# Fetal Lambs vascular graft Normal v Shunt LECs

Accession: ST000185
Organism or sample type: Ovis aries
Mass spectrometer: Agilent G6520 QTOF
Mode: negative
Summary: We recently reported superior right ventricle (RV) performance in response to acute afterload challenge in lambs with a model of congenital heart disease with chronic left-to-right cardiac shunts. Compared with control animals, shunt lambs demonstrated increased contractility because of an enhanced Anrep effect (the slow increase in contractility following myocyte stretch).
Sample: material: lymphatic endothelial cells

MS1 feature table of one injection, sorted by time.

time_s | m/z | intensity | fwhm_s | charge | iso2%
575 | 424.839 | 1.1e3 | 97 | - | -
575 | 134.977 | 8.7e2 | 12 | - | -
575 | 262.934 | 8.1e2 | 14 | - | -
576 | 98.952 | 1.2e3 | 17 | - | -
576 | 263.993 | 8.2e2 | 16 | - | -
577 | 262.930 | 1.1e3 | 57 | - | -
577 | 180.992 | 1.1e3 | 16 | - | -
577 | 410.839 | 1.1e3 | 16 | - | -
577 | 408.857 | 1.1e3 | 5 | - | -
578 | 256.896 | 1.1e3 | 32 | - | -
579 | 807.991 | 1.3e3 | 58 | - | -
580 | 420.856 | 9.0e2 | 13 | - | -
581 | 254.900 | 1.5e3 | 74 | - | -
582 | 187.008 | 1.0e3 | 15 | - | -
583 | 394.848 | 9.0e2 | 13 | - | -
584 | 204.911 | 8.9e2 | 46 | - | -
585 | 202.987 | 1.6e3 | 6 | - | -
585 | 396.839 | 1.2e3 | 48 | - | -
586 | 285.099 | 1.1e3 | 35 | - | -
587 | 256.899 | 1.1e3 | 50 | - | -
587 | 412.828 | 9.9e2 | 16 | - | -
588 | 605.998 | 1.6e3 | 215 | - | -
588 | 311.167 | 1.1e3 | 18 | - | -
589 | 414.814 | 9.3e2 | 37 | - | -
590 | 247.055 | 1.1e3 | 8 | - | -
590 | 398.821 | 9.7e2 | 5 | - | -
593 | 134.981 | 8.8e2 | 22 | - | -
594 | 1031.979 | 1.5e3 | 232 | - | -
595 | 193.048 | 1.4e3 | 12 | - | -
595 | 412.819 | 1.3e3 | 4 | - | -
595 | 265.147 | 1.2e3 | 22 | - | -
595 | 235.178 | 9.5e2 | 22 | - | -
595 | 230.983 | 9.3e2 | 8 | - | -
596 | 247.049 | 1.0e3 | 12 | - | -
596 | 180.993 | 8.1e2 | 4 | - | -
597 | 1015.992 | 1.4e3 | 195 | - | -
597 | 202.987 | 1.4e3 | 10 | - | -
597 | 422.844 | 1.2e3 | 116 | - | -
597 | 319.227 | 8.0e2 | 15 | - | -
598 | 394.845 | 9.1e2 | 43 | - | -
599 | 400.791 | 9.6e2 | 11 | - | -
599 | 305.220 | 8.6e2 | 8 | - | -
600 | 241.216 | 1.3e3 | 35 | - | -
600 | 177.039 | 1.1e3 | 17 | - | -
600 | 180.862 | 1.0e3 | 40 | - | -
600 | 280.994 | 8.7e2 | 6 | - | -
601 | 311.172 | 1.2e3 | 28 | - | -
601 | 180.988 | 1.2e3 | 5 | - | -
601 | 412.824 | 9.1e2 | 11 | - | -
601 | 263.994 | 8.2e2 | 8 | - | -
602 | 1008.019 | 8.2e2 | 58 | - | -
603 | 255.026 | 8.2e2 | 11 | - | -
604 | 249.979 | 1.1e3 | 10 | - | -
604 | 208.070 | 9.9e2 | 48 | - | -
604 | 213.183 | 9.3e2 | 25 | - | -
604 | 412.830 | 9.3e2 | 9 | - | -
605 | 420.853 | 9.5e2 | 28 | - | -
605 | 161.003 | 8.5e2 | 20 | - | -
605 | 182.968 | 8.2e2 | 9 | - | -
606 | 156.952 | 9.3e2 | 8 | - | -
607 | 400.798 | 9.5e2 | 9 | - | -
608 | 243.969 | 9.3e2 | 34 | - | -
610 | 300.990 | 1.4e3 | 29 | - | -
610 | 402.791 | 9.1e2 | 69 | - | -
611 | 285.099 | 9.9e2 | 43 | - | -
611 | 174.959 | 8.8e2 | 8 | - | -
613 | 352.852 | 8.7e2 | 14 | - | -
614 | 249.976 | 1.2e3 | 39 | - | -
614 | 247.054 | 1.2e3 | 8 | - | -
614 | 173.959 | 9.7e2 | 94 | - | -
615 | 386.816 | 8.3e2 | 22 | - | -
616 | 311.167 | 8.9e2 | 11 | - | -
616 | 129.055 | 8.4e2 | 35 | - | -
617 | 247.057 | 9.8e2 | 6 | - | -
617 | 185.153 | 8.0e2 | 81 | - | -
619 | 302.991 | 1.0e3 | 28 | - | -
621 | 406.855 | 9.9e2 | 7 | - | -
622 | 284.266 | 1.2e3 | 52 | - | -
623 | 780.027 | 9.8e2 | 71 | - | -
623 | 414.816 | 8.5e2 | 12 | - | -
623 | 265.149 | 8.2e2 | 18 | - | -
623 | 352.860 | 8.0e2 | 4 | - | -
624 | 176.990 | 1.5e3 | 90 | - | -
624 | 305.217 | 8.8e2 | 16 | - | -
624 | 61.989 | 8.6e2 | 9 | - | -
625 | 978.976 | 9.8e2 | 58 | - | -
625 | 280.989 | 9.5e2 | 8 | - | -
626 | 164.999 | 1.1e3 | 48 | - | -
626 | 162.978 | 9.5e2 | 16 | - | -
626 | 186.966 | 9.2e2 | 26 | - | -
626 | 98.950 | 9.0e2 | 6 | - | -
628 | 173.956 | 8.7e2 | 9 | - | -
631 | 400.799 | 9.9e2 | 7 | - | -
632 | 807.992 | 1.2e3 | 45 | - | -
632 | 180.861 | 1.1e3 | 37 | - | -
633 | 177.036 | 9.6e2 | 10 | - | -
634 | 187.005 | 8.6e2 | 20 | - | -
635 | 152.035 | 8.6e2 | 29 | - | -
636 | 176.992 | 1.5e3 | 12 | - | -
637 | 396.837 | 1.2e3 | 39 | - | -
